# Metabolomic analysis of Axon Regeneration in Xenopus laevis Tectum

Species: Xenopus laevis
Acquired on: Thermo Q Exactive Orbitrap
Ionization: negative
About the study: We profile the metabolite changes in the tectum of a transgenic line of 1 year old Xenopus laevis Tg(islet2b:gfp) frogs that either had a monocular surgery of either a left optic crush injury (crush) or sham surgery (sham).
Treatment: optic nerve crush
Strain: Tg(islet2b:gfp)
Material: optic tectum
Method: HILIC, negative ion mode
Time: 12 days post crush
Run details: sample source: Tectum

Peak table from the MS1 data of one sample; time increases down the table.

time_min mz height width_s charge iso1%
2.45 146.938 5.3e4 4 - -
2.45 180.812 5.1e4 4 - -
2.45 136.861 5.1e4 4 - -
2.45 204.791 5.0e4 4 - -
2.45 219.097 4.7e4 8 - -
2.45 180.813 4.6e4 4 - -
2.45 172.867 4.6e4 5 - -
2.45 328.128 4.6e4 8 1 19
2.45 107.993 4.5e4 4 - -
2.45 137.008 4.4e4 4 - -
2.45 191.855 4.4e4 4 - -
2.45 222.765 4.3e4 4 - -
2.45 252.014 4.1e4 8 - -
2.45 158.846 4.1e4 4 - -
2.45 248.961 3.9e4 4 - -
2.45 134.046 3.8e4 5 - -
2.45 123.901 3.7e4 4 - -
2.45 254.012 3.7e4 8 - -
2.45 233.808 3.4e4 5 - -
2.45 129.975 3.3e4 6 - -
2.45 185.865 3.2e4 4 - -
2.45 231.811 3.2e4 4 - -
2.45 208.786 3.2e4 4 - -
2.45 216.877 3.1e4 5 - -
2.45 93.007 3.0e4 4 - -
2.45 300.097 3.0e4 8 - -
2.45 157.872 2.9e4 5 - -
2.45 224.763 2.8e4 4 - -
2.45 314.113 2.7e4 8 - -
2.45 209.834 2.5e4 4 - -
2.45 124.923 2.4e4 4 - -
2.45 138.859 2.3e4 5 - -
2.45 166.833 2.1e4 5 1 9
2.45 222.830 2.1e4 5 - -
2.45 197.890 2.1e4 5 - -
2.45 277.131 2.0e4 4 - -
2.45 224.827 1.9e4 4 - -
2.45 231.932 1.8e4 4 - -
2.45 138.005 1.8e4 4 - -
2.45 157.870 1.7e4 8 - -
2.45 218.817 1.7e4 8 - -
2.45 325.185 1.7e4 4 - -
2.45 422.231 1.6e4 8 - -
2.45 223.798 1.6e4 4 - -
2.45 118.014 1.6e4 4 - -
2.45 235.926 1.5e4 4 - -
2.45 80.916 1.5e4 4 - -
2.45 220.767 1.5e4 5 - -
2.45 316.948 1.5e4 6 - -
2.45 201.821 1.5e4 5 - -
2.45 125.899 1.5e4 5 - -
2.45 118.004 1.4e4 7 - -
2.45 114.989 1.3e4 44 - -
2.45 78.918 1.3e4 4 - -
2.45 179.902 1.2e4 3 - -
2.45 142.896 1.2e4 4 - -
2.45 128.877 1.2e4 7 - -
2.45 199.823 1.2e4 6 - -
2.45 275.825 1.1e4 5 - -
2.45 287.078 1.1e4 8 - -
2.45 249.100 1.0e4 4 - -
2.45 172.091 1.0e4 7 - -
2.45 263.115 1.0e4 17 - -
2.45 170.023 1.0e4 4 - -
2.45 114.016 9.8e3 5 - -
2.45 311.169 9.4e3 4 - -
2.45 159.869 9.3e3 6 - -
2.45 162.902 9.1e3 8 - -
2.45 224.803 9.1e3 5 - -
2.45 180.052 8.6e3 5 - -
2.45 267.749 8.4e3 3 - -
2.45 321.103 8.3e3 7 - -
2.45 117.018 7.8e3 4 - -
2.45 126.904 7.7e3 7 - -
2.45 273.828 7.4e3 5 - -
2.45 248.887 7.3e3 5 - -
2.45 245.947 6.7e3 7 - -
2.45 236.081 6.6e3 7 - -
2.45 226.824 6.4e3 5 - -
2.45 339.201 5.8e3 7 - -
2.45 215.868 5.1e3 34 - -
2.45 144.893 4.8e3 7 - -
2.45 225.897 4.6e3 8 - -
2.45 203.844 4.2e3 5 - -
2.45 242.758 3.9e3 10 - -
2.45 264.136 3.8e3 7 - -
2.45 177.844 3.6e3 9 - -
2.45 87.716 3.4e3 4 - -
2.45 174.088 3.0e3 8 - -
2.45 436.072 3.0e3 17 - -
2.45 87.717 2.8e3 14 - -
2.51 214.135 4.4e4 8 - -
2.51 200.119 3.8e4 8 - -
2.51 191.000 3.3e4 8 - -
2.51 386.075 3.1e4 8 - -
2.51 391.189 2.3e4 5 - -
2.51 220.814 1.8e4 8 - -
2.51 138.005 1.3e4 4 - -
2.51 258.985 1.1e4 19 - -
2.51 190.004 9.2e3 8 - -
2.51 156.056 8.2e3 4 - -
2.51 222.080 8.0e3 8 - -
2.51 287.706 7.3e3 7 - -
2.51 187.106 6.5e3 5 - -
2.51 259.001 6.0e3 8 - -
2.51 222.811 5.1e3 9 - -
2.51 518.075 3.9e3 9 - -
2.51 789.446 3.6e3 10 - -
2.51 498.280 3.1e3 14 - -
2.51 87.718 3.0e3 12 - -
2.51 224.077 2.7e3 7 - -
2.52 164.835 5.4e4 4 - -
2.52 187.860 4.9e4 8 - -
2.52 164.004 4.2e4 8 - -
2.52 190.928 4.1e4 4 - -
2.52 107.993 3.8e4 4 - -
2.52 257.819 3.5e4 4 - -
2.52 255.822 3.5e4 5 - -
2.52 128.959 2.9e4 4 - -
2.52 245.752 2.5e4 8 - -
2.52 381.160 2.3e4 4 - -
2.52 180.972 2.1e4 4 - -
2.52 181.036 2.1e4 4 - -
2.52 206.013 1.7e4 8 - -
2.52 171.007 1.5e4 4 - -
2.52 298.943 1.2e4 5 - -
2.52 259.816 1.2e4 4 - -
2.52 129.975 1.1e4 4 - -
2.52 160.843 9.6e3 3 - -
2.52 594.322 9.4e3 5 1 32
2.52 232.109 9.0e3 7 - -
2.52 203.799 8.9e3 5 - -
2.52 250.112 8.6e3 7 - -
2.52 153.991 8.4e3 7 - -
2.52 246.125 6.9e3 7 - -
2.52 298.097 5.6e3 7 - -
2.52 237.765 5.5e3 7 - -
2.52 121.003 5.1e3 8 - -
2.52 270.065 4.7e3 8 - -
2.52 284.081 4.6e3 7 - -
2.52 332.123 4.1e3 20 - -
2.52 220.100 3.3e3 14 - -
2.54 68.994 4.6e4 18 - -
2.54 194.988 2.3e4 6 - -
2.54 245.989 4.5e3 12 - -
2.54 789.462 4.0e3 6 - -
2.54 91.876 3.1e3 18 - -
2.54 87.721 3.0e3 13 - -
2.59 112.987 8.8e3 7 - -
2.59 262.976 7.3e3 10 - -
2.61 189.858 5.7e4 4 - -
2.61 421.227 5.5e4 6 - -
2.61 214.135 5.1e4 7 1 15
2.61 139.001 4.6e4 6 - -
2.61 243.755 4.4e4 6 - -
2.61 128.959 4.3e4 3 - -
2.61 186.103 4.3e4 5 - -
2.61 239.760 4.0e4 6 - -
2.61 186.001 3.7e4 7 - -
2.61 381.160 2.9e4 6 - -
2.61 386.075 2.9e4 6 - -
2.61 328.128 2.7e4 6 - -
2.61 391.189 2.5e4 6 - -
2.61 252.014 2.4e4 10 1 9
2.61 134.046 2.3e4 5 - -
2.61 300.097 2.2e4 6 - -
2.61 146.938 2.1e4 7 - -
2.61 259.816 2.1e4 6 - -
2.61 191.000 2.1e4 6 - -
2.61 206.012 1.8e4 6 - -
2.61 176.817 1.7e4 10 - -
2.61 206.789 1.7e4 10 - -
2.61 314.113 1.6e4 6 - -
2.61 138.005 1.2e4 5 - -
2.61 345.184 1.2e4 7 - -
2.61 245.752 1.1e4 6 - -
2.61 208.786 1.1e4 4 - -
2.61 155.873 1.0e4 6 - -
2.61 166.832 1.0e4 7 - -
2.61 174.094 1.0e4 6 - -
2.61 118.004 1.0e4 6 - -
2.61 105.959 1.0e4 5 - -
2.61 156.056 9.9e3 6 - -
2.61 235.926 9.0e3 6 - -
2.61 298.097 8.9e3 6 - -
2.61 594.323 8.9e3 6 - -
2.61 222.080 8.8e3 6 - -
2.61 146.965 8.6e3 12 - -
2.61 190.054 8.1e3 17 - -
2.61 311.169 8.0e3 6 - -
2.61 232.109 8.0e3 6 - -
2.61 78.918 7.1e3 9 - -
2.61 236.081 6.9e3 5 - -
2.61 265.148 6.8e3 6 - -
2.61 117.018 6.5e3 6 - -
2.61 197.889 6.4e3 10 - -
2.61 192.928 5.3e3 4 - -
2.61 179.902 5.2e3 16 - -
2.61 185.865 4.9e3 10 - -
2.61 245.947 4.6e3 4 - -
